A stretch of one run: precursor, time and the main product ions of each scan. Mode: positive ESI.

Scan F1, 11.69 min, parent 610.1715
{355.062, 100} {356.061, 36} {357.061, 33} {221.079, 27} {239.088, 19}
{299.054, 19} {281.044, 16} {285.004, 16} {415.027, 16} {300.054, 13}
{222.077, 10} {266.994, 10} {149.041, 9} {400.974, 8} {416.028, 7}
{358.058, 7} {147.061, 6} {489.047, 6} {418.988, 6} {286.002, 5}
{240.089, 5} {282.047, 5} {267.994, 4} {417.031, 4} {283.041, 4}
{344.970, 4} {301.057, 4} {402.976, 4} {200.946, 4} {269.977, 3}
{373.069, 3} {167.052, 3} {225.036, 3} {303.010, 3} {419.985, 3}
{341.010, 3}

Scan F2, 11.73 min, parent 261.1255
{175.058, 100} {176.061, 63} {248.128, 42} {147.065, 36} {261.129, 35}
{134.034, 32} {133.050, 24} {130.066, 22} {192.976, 21} {230.118, 19}
{144.963, 17} {245.118, 17} {146.054, 15} {235.273, 15} {113.061, 15}
{192.197, 14} {202.148, 13} {246.094, 13} {201.140, 12} {149.184, 10}
{207.096, 10} {222.129, 8} {188.067, 6}

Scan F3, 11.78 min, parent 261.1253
{175.059, 100} {162.053, 23} {176.059, 16} {188.065, 15} {261.127, 14}
{209.821, 12} {104.045, 10} {202.080, 10} {247.116, 9} {174.064, 9}
{79.999, 9} {201.142, 9} {217.804, 8} {259.197, 8} {190.085, 8}
{259.133, 7} {129.147, 7} {249.146, 7} {67.002, 7} {245.115, 7}
{134.943, 7} {189.067, 6} {244.110, 6} {248.128, 6} {199.111, 5}
{214.116, 5} {247.140, 5} {190.818, 5} {147.059, 4} {159.063, 4}
{146.052, 4} {191.140, 3}

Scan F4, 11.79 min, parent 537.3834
{537.382, 100} {265.962, 13} {129.982, 13} {534.327, 8} {197.970, 8}
{200.139, 6} {369.199, 5} {158.959, 5} {261.720, 5} {200.951, 5}
{182.842, 5} {370.201, 5} {426.330, 5} {403.214, 5} {405.225, 4}
{265.881, 4} {510.257, 4} {535.502, 4} {66.944, 4} {469.263, 4}
{521.460, 4} {171.041, 4} {309.807, 4} {455.317, 4} {466.854, 4}
{230.921, 4} {145.959, 4} {383.978, 4} {408.182, 4} {281.924, 4}
{339.041, 4} {452.461, 4} {110.078, 4} {231.919, 4} {297.970, 4}
{266.959, 3}

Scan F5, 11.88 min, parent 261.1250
{175.059, 100} {261.126, 72} {188.065, 30} {176.060, 20} {146.056, 19}
{245.113, 18} {177.077, 13} {222.002, 12} {188.091, 12} {218.154, 12}
{249.133, 11} {181.870, 11} {249.108, 11} {221.110, 10} {81.891, 10}
{243.247, 10} {202.074, 9} {190.077, 9} {248.126, 9} {159.063, 9}
{171.817, 9} {166.077, 9} {189.072, 9} {244.110, 9} {129.068, 8}
{143.866, 8} {191.079, 8} {147.064, 7} {81.907, 7} {173.170, 7}
{162.052, 7} {203.122, 6} {204.007, 6} {216.128, 6}

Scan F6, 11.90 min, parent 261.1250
{175.058, 100} {174.050, 26} {261.124, 24} {248.124, 19} {146.061, 16}
{187.002, 13} {188.105, 13} {176.065, 12} {117.894, 12} {144.083, 12}
{246.109, 11} {162.861, 11} {219.107, 11} {250.029, 11} {214.879, 10}
{212.095, 9} {147.066, 9} {239.003, 8} {189.072, 8} {188.064, 6}
{245.975, 5} {251.727, 5}

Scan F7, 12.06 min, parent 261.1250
{175.057, 100} {189.065, 29} {148.068, 25} {188.066, 23} {147.067, 22}
{261.129, 20} {74.937, 17} {230.127, 16} {133.055, 15} {176.058, 15}
{248.123, 14} {132.043, 14} {176.085, 14} {130.085, 13} {116.949, 13}
{141.058, 12} {230.087, 12} {174.045, 12} {85.063, 11} {137.835, 11}
{161.971, 10} {91.050, 10} {233.105, 10} {244.095, 10} {242.141, 10}
{96.112, 10} {122.887, 10} {129.052, 9} {247.128, 9} {219.074, 9}
{219.139, 8} {259.089, 7} {185.233, 5} {204.809, 5}

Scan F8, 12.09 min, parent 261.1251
{175.059, 100} {261.125, 37} {247.125, 20} {245.104, 17} {188.074, 16}
{57.955, 13} {204.203, 13} {147.065, 12} {244.092, 12} {174.915, 11}
{175.028, 11} {157.077, 11} {170.835, 11} {189.077, 11} {176.059, 10}
{246.109, 10} {248.124, 10} {118.062, 10} {204.132, 10} {159.063, 10}
{254.953, 9} {51.012, 9} {256.989, 9} {208.087, 8} {143.080, 8}
{259.121, 8} {245.826, 7} {202.074, 6} {249.130, 6} {146.055, 5}
{169.191, 4} {216.778, 4} {200.100, 4}

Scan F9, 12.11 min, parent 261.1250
{175.059, 100} {261.124, 50} {176.063, 28} {188.066, 17} {237.006, 16}
{162.825, 16} {230.090, 16} {133.085, 15} {247.111, 14} {231.154, 14}
{233.102, 14} {134.025, 13} {188.141, 13} {192.978, 13} {137.924, 13}
{93.058, 13} {245.108, 12} {112.983, 12} {244.095, 11} {200.094, 11}
{246.102, 11} {147.059, 10} {216.126, 10} {165.069, 10} {234.099, 10}
{187.048, 10} {222.120, 10} {175.033, 10} {124.921, 9} {189.072, 9}
{156.149, 9} {159.063, 9} {177.071, 9} {62.083, 8} {176.788, 8}

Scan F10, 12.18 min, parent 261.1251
{175.058, 100} {261.128, 29} {237.134, 15} {147.067, 11} {146.055, 10}
{162.123, 10} {188.065, 10} {248.117, 10} {130.066, 9} {49.078, 9}
{236.990, 9} {176.064, 8} {232.101, 8} {258.142, 8} {245.112, 8}
{235.831, 8} {196.997, 8} {139.097, 7} {259.124, 7} {124.164, 6}
{177.087, 6} {247.121, 6} {249.124, 6} {217.074, 5} {162.042, 4}
{114.032, 4}

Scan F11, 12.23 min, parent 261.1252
{175.058, 100} {261.125, 47} {188.063, 24} {147.065, 21} {176.063, 20}
{248.123, 16} {229.186, 12} {175.937, 11} {146.056, 11} {236.284, 11}
{252.810, 11} {96.898, 10} {233.212, 10} {236.152, 10} {247.123, 9}
{254.759, 9} {161.182, 9} {259.140, 9} {233.114, 9} {246.119, 8}
{215.083, 8} {230.151, 8} {177.063, 8} {235.114, 8} {258.270, 7}
{123.963, 7} {234.099, 6} {71.077, 6} {222.117, 5} {50.976, 4}
{187.991, 3}

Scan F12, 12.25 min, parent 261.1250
{175.058, 100} {261.127, 24} {248.130, 16} {234.112, 16} {55.984, 15}
{106.038, 14} {154.179, 13} {174.049, 13} {175.096, 13} {177.067, 13}
{130.069, 13} {176.066, 12} {202.114, 12} {247.117, 12} {77.057, 12}
{146.060, 12} {176.003, 12} {116.088, 12} {246.113, 12} {252.962, 12}
{203.088, 11} {202.094, 11} {147.065, 11} {148.071, 11} {181.974, 11}
{178.065, 10} {189.064, 10} {174.988, 10} {60.044, 10} {171.082, 10}
{245.124, 9} {199.105, 9} {238.994, 9} {162.052, 9} {201.140, 8}
{204.107, 8}

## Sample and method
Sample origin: Pseudomonas aeruginosa
Mass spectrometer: maXis
Sample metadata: method: maXis; strain: clinical isolate; extract: crude extract
Dataset: Pseudomonas aeruginosa clinic isolates crude extraction Dataset
Accession: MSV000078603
